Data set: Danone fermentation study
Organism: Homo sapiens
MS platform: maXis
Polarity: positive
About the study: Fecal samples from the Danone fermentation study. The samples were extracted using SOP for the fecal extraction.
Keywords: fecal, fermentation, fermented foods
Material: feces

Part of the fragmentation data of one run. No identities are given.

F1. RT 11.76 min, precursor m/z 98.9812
77.997 → 5.3 | 80.975 → 4.8 | 87.004 → 43.6 | 88.002 → 5.8 | 88.954 → 3.5 | 90.945 → 7.6 | 96.011 → 8.6 | 98.984 → 100.0

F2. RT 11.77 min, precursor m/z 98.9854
77.999 → 2.8 | 80.974 → 3.7 | 87.003 → 25.2 | 90.947 → 3.3 | 96.010 → 19.0 | 96.132 → 5.7 | 97.028 → 4.3 | 98.985 → 100.0

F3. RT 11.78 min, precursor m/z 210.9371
80.899 → 6.9 | 84.960 → 11.1 | 105.031 → 21.4 | 106.038 → 8.6 | 137.061 → 3.9 | 137.841 → 6.2 | 144.039 → 10.3 | 149.033 → 5.7 | 149.059 → 100.0 | 167.064 → 4.7 | 168.011 → 6.7 | 170.908 → 4.7 | 174.971 → 4.4 | 186.960 → 7.4 | 188.926 → 26.1 | 191.930 → 7.9 | 199.930 → 7.1 | 200.049 → 5.9

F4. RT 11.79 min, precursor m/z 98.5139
78.001 → 11.8 | 82.996 → 13.2 | 87.004 → 99.0 | 88.007 → 17.6 | 90.948 → 10.5 | 96.009 → 100.0 | 97.010 → 17.9

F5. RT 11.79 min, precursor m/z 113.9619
90.948 → 100.0 | 108.957 → 20.2 | 113.964 → 72.0

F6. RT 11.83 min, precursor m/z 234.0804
105.035 → 36.1 | 106.035 → 36.1 | 123.041 → 34.4 | 136.933 → 26.2 | 150.977 → 37.7 | 154.938 → 52.4 | 155.976 → 29.5 | 170.913 → 31.1 | 172.951 → 50.8 | 182.992 → 34.4 | 188.920 → 32.8 | 193.932 → 45.9 | 197.012 → 29.5 | 209.944 → 77.0 | 211.913 → 42.6 | 211.940 → 100.0 | 215.024 → 37.7 | 222.929 → 37.7 | 228.923 → 37.7 | 231.250 → 39.3 | 234.082 → 31.1

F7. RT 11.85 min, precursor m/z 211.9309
77.038 → 5.9 | 95.046 → 5.9 | 102.964 → 7.4 | 105.033 → 36.7 | 110.021 → 5.6 | 123.046 → 4.8 | 125.981 → 5.9 | 148.836 → 8.5 | 149.060 → 100.0 | 150.031 → 7.4 | 150.064 → 8.8 | 170.919 → 8.0 | 188.952 → 6.6 | 193.123 → 5.6 | 193.155 → 8.5 | 193.929 → 5.6 | 200.030 → 4.5 | 208.058 → 6.6

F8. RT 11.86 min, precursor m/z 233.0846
105.033 → 57.6 | 131.975 → 32.2 | 149.059 → 47.5 | 162.902 → 32.2 | 163.076 → 39.0 | 179.004 → 39.0 | 188.922 → 33.9 | 193.919 → 27.1 | 195.052 → 47.5 | 196.952 → 27.1 | 205.931 → 35.6 | 209.070 → 100.0 | 209.941 → 37.3 | 211.938 → 100.0 | 212.890 → 33.9 | 212.940 → 39.0 | 215.026 → 76.3 | 217.104 → 32.2 | 221.068 → 40.7

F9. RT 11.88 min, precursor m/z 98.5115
86.007 → 13.9 | 87.004 → 100.0 | 88.948 → 9.8 | 90.943 → 14.4 | 96.009 → 55.1

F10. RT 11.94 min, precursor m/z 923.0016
209.987 → 2.4 | 212.914 → 2.6 | 216.959 → 2.7 | 229.922 → 4.3 | 236.957 → 3.4 | 245.938 → 3.4 | 246.926 → 3.5 | 247.006 → 2.5 | 247.934 → 10.4 | 250.910 → 4.8 | 254.964 → 2.7 | 317.935 → 3.5 | 321.927 → 5.3 | 341.936 → 2.8 | 433.951 → 3.7 | 451.964 → 2.7 | 453.952 → 9.1 | 545.960 → 3.9 | 563.965 → 5.2 | 565.966 → 15.4 | 566.959 → 7.4 | 657.971 → 4.1 | 677.979 → 35.4 | 678.971 → 3.7 | 730.646 → 2.5 | 789.991 → 45.0 | 790.993 → 6.1 | 923.013 → 100.0

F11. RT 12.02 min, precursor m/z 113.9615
90.947 → 91.4 | 100.942 → 24.1 | 108.958 → 7.1 | 109.959 → 4.5 | 113.963 → 100.0

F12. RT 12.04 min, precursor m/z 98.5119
80.973 → 19.9 | 87.005 → 100.0 | 95.012 → 25.2 | 96.008 → 90.8

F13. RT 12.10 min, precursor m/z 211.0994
97.067 → 4.2 | 105.033 → 47.5 | 133.967 → 3.2 | 149.060 → 100.0 | 150.064 → 3.8 | 164.107 → 5.6 | 170.908 → 5.4 | 171.907 → 4.4 | 182.118 → 4.4 | 184.951 → 5.2 | 188.926 → 12.0 | 204.999 → 5.6 | 206.929 → 4.2 | 211.100 → 4.8

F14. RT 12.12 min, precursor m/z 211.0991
100.049 → 4.6 | 105.033 → 26.8 | 106.036 → 6.9 | 134.110 → 5.9 | 143.995 → 3.8 | 144.997 → 4.8 | 149.059 → 100.0 | 150.065 → 14.4 | 151.066 → 6.5 | 159.094 → 6.1 | 176.975 → 4.6 | 183.926 → 6.9 | 185.000 → 4.8 | 185.968 → 3.8 | 188.928 → 16.1 | 193.913 → 3.8 | 195.894 → 4.6 | 204.944 → 4.6 | 204.975 → 6.7 | 207.145 → 7.9

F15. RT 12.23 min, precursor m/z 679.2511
163.080 → 4.5 | 243.090 → 4.3 | 320.765 → 4.1 | 334.894 → 4.7 | 337.104 → 28.7 | 338.107 → 5.3 | 339.115 → 7.1 | 353.654 → 4.3 | 364.140 → 6.5 | 365.138 → 100.0 | 366.135 → 35.8 | 375.223 → 3.7 | 388.843 → 3.7 | 389.043 → 4.9 | 425.293 → 5.5 | 435.412 → 4.5 | 441.787 → 7.5 | 451.789 → 3.9 | 458.923 → 4.1 | 484.669 → 4.7 | 500.767 → 5.9 | 555.118 → 3.7 | 558.924 → 5.1 | 561.879 → 4.5 | 577.722 → 5.1 | 612.566 → 4.1 | 651.232 → 5.3 | 657.021 → 4.5

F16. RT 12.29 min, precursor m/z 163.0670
105.033 → 100.0 | 113.961 → 10.8 | 116.972 → 8.2 | 117.977 → 8.7 | 125.122 → 9.7 | 125.959 → 8.2 | 139.982 → 14.4 | 140.970 → 11.3 | 143.962 → 20.5

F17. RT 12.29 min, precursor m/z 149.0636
102.971 → 1.8 | 105.033 → 15.9 | 106.040 → 1.7 | 122.014 → 1.4 | 131.992 → 1.0 | 142.991 → 1.6 | 146.008 → 1.6 | 149.060 → 100.0

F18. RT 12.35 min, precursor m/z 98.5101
86.007 → 11.1 | 87.004 → 35.3 | 90.947 → 19.0 | 95.010 → 9.3 | 95.982 → 8.2 | 96.010 → 100.0

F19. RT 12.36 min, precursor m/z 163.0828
105.032 → 100.0 | 106.040 → 11.8 | 119.968 → 11.2 | 139.982 → 20.5

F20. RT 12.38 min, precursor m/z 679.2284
165.082 → 4.5 | 241.073 → 5.7 | 337.050 → 4.8 | 337.104 → 44.0 | 338.109 → 19.1 | 339.115 → 11.0 | 351.873 → 9.8 | 365.086 → 5.0 | 365.134 → 100.0 | 366.136 → 23.2 | 367.135 → 8.1 | 386.802 → 5.5 | 425.111 → 5.3 | 467.043 → 5.7 | 467.768 → 4.8 | 500.773 → 5.7 | 502.327 → 6.0 | 504.845 → 5.7 | 505.894 → 7.9 | 507.097 → 6.9 | 524.922 → 5.7 | 532.762 → 6.0 | 533.134 → 5.7 | 539.990 → 5.0 | 548.734 → 6.7 | 574.668 → 4.8 | 617.438 → 6.0 | 660.998 → 4.8

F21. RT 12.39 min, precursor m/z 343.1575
105.033 → 18.2 | 118.923 → 1.2 | 135.046 → 1.9 | 149.063 → 2.6 | 162.872 → 2.1 | 163.076 → 100.0 | 164.080 → 10.8 | 209.151 → 1.3 | 213.987 → 1.4 | 220.058 → 2.1 | 246.958 → 1.8 | 263.885 → 1.9 | 273.047 → 1.9 | 283.035 → 1.8 | 299.047 → 1.7 | 299.265 → 2.2 | 300.895 → 2.6 | 301.080 → 1.3 | 309.040 → 4.0 | 309.377 → 2.0 | 311.034 → 1.4 | 312.848 → 1.6 | 313.204 → 1.8 | 317.104 → 2.1 | 318.937 → 1.7 | 319.994 → 1.9 | 328.876 → 2.1 | 332.347 → 1.7

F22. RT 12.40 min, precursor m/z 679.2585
149.059 → 7.7 | 170.060 → 8.8 | 243.208 → 6.0 | 337.106 → 71.6 | 338.103 → 9.4 | 365.135 → 100.0 | 366.072 → 5.1 | 366.133 → 52.0 | 367.139 → 14.5 | 368.409 → 5.1 | 386.050 → 6.2 | 442.729 → 4.5 | 442.974 → 7.4 | 497.925 → 5.7 | 528.797 → 4.8 | 539.887 → 7.1 | 543.091 → 6.5 | 545.442 → 8.0 | 570.398 → 5.7 | 576.736 → 4.8 | 582.790 → 6.5 | 606.658 → 5.7 | 658.425 → 7.1

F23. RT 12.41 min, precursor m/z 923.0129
185.948 → 5.3 | 227.929 → 3.7 | 229.918 → 4.4 | 245.939 → 5.5 | 247.937 → 10.0 | 250.913 → 4.0 | 256.965 → 4.3 | 278.967 → 4.6 | 299.928 → 4.6 | 319.931 → 9.9 | 321.922 → 6.1 | 337.101 → 3.7 | 433.947 → 8.9 | 451.952 → 6.1 | 453.946 → 11.1 | 543.964 → 6.2 | 545.943 → 6.2 | 565.959 → 19.6 | 566.954 → 5.9 | 675.966 → 3.8 | 677.975 → 34.7 | 678.984 → 7.6 | 769.977 → 5.4 | 789.989 → 77.9 | 790.992 → 7.8 | 807.995 → 4.6 | 836.114 → 3.7 | 923.015 → 100.0

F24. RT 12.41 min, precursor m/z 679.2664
149.060 → 2.7 | 249.867 → 3.8 | 293.054 → 2.7 | 311.047 → 4.7 | 318.902 → 4.8 | 337.103 → 23.8 | 338.104 → 6.8 | 339.111 → 3.0 | 342.862 → 4.8 | 365.134 → 100.0 | 365.871 → 6.5 | 366.139 → 20.1 | 367.099 → 2.7 | 406.984 → 3.8 | 416.318 → 4.2 | 418.790 → 3.8 | 466.936 → 6.1 | 467.403 → 4.3 | 516.342 → 5.8 | 560.321 → 3.7 | 573.550 → 2.8 | 577.437 → 4.0 | 586.019 → 3.7 | 617.563 → 5.8 | 673.694 → 2.7

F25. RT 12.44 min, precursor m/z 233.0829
105.033 → 14.9 | 106.026 → 4.8 | 132.979 → 5.2 | 150.943 → 5.4 | 152.906 → 5.6 | 153.122 → 4.2 | 183.030 → 5.6 | 186.921 → 4.2 | 188.926 → 5.2 | 193.962 → 7.0 | 194.929 → 6.6 | 198.021 → 4.6 | 204.949 → 4.0 | 208.884 → 3.8 | 209.044 → 6.6 | 211.943 → 4.4 | 215.023 → 23.1 | 225.034 → 3.8 | 229.944 → 4.2 | 233.079 → 100.0

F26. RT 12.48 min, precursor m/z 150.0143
103.868 → 8.1 | 105.032 → 100.0 | 106.039 → 22.4 | 113.965 → 6.2 | 122.020 → 19.8 | 126.998 → 8.1 | 127.958 → 9.5 | 132.006 → 11.0 | 140.934 → 9.2 | 146.027 → 10.3 | 150.015 → 58.2

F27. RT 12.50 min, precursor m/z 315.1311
105.032 → 11.2 | 108.054 → 1.2 | 149.059 → 100.0 | 150.063 → 13.0 | 154.940 → 1.5 | 248.906 → 1.1 | 268.104 → 1.1 | 272.121 → 1.1 | 289.044 → 1.1 | 291.011 → 1.0 | 291.919 → 1.5 | 300.889 → 1.5

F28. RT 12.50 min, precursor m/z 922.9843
227.926 → 12.7 | 229.921 → 7.7 | 236.958 → 6.6 | 245.937 → 10.0 | 246.920 → 12.0 | 247.936 → 29.8 | 256.970 → 8.0 | 299.920 → 5.6 | 321.930 → 32.1 | 339.939 → 6.5 | 341.932 → 10.6 | 429.949 → 5.6 | 431.945 → 6.7 | 433.945 → 27.1 | 451.954 → 6.8 | 453.949 → 8.6 | 454.930 → 8.6 | 545.960 → 8.4 | 563.967 → 9.3 | 565.956 → 34.4 | 566.955 → 6.6 | 676.990 → 6.4 | 677.925 → 7.4 | 677.977 → 76.0 | 678.978 → 8.0 | 789.921 → 5.8 | 789.989 → 100.0 | 790.999 → 11.9

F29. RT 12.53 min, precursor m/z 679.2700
233.081 → 6.3 | 234.010 → 4.1 | 240.005 → 3.9 | 334.761 → 3.7 | 337.107 → 48.4 | 338.102 → 9.3 | 365.045 → 4.3 | 365.136 → 100.0 | 366.093 → 4.6 | 366.145 → 18.4 | 366.221 → 4.8 | 367.122 → 3.7 | 367.147 → 3.9 | 381.095 → 8.7 | 454.873 → 5.0 | 504.722 → 4.3 | 508.676 → 4.1 | 518.334 → 6.3 | 524.816 → 3.7 | 525.321 → 3.7 | 536.823 → 3.9 | 542.708 → 3.5 | 558.797 → 7.4 | 569.847 → 4.3 | 609.762 → 4.3 | 615.040 → 4.8 | 618.769 → 5.4

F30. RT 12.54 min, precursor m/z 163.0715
91.951 → 6.2 | 97.099 → 4.0 | 105.034 → 28.4 | 113.957 → 5.3 | 116.977 → 8.4 | 117.961 → 9.3 | 118.969 → 5.5 | 125.947 → 4.2 | 137.060 → 6.2 | 139.963 → 4.0 | 139.982 → 4.0 | 151.068 → 6.8 | 152.077 → 5.1 | 163.075 → 100.0
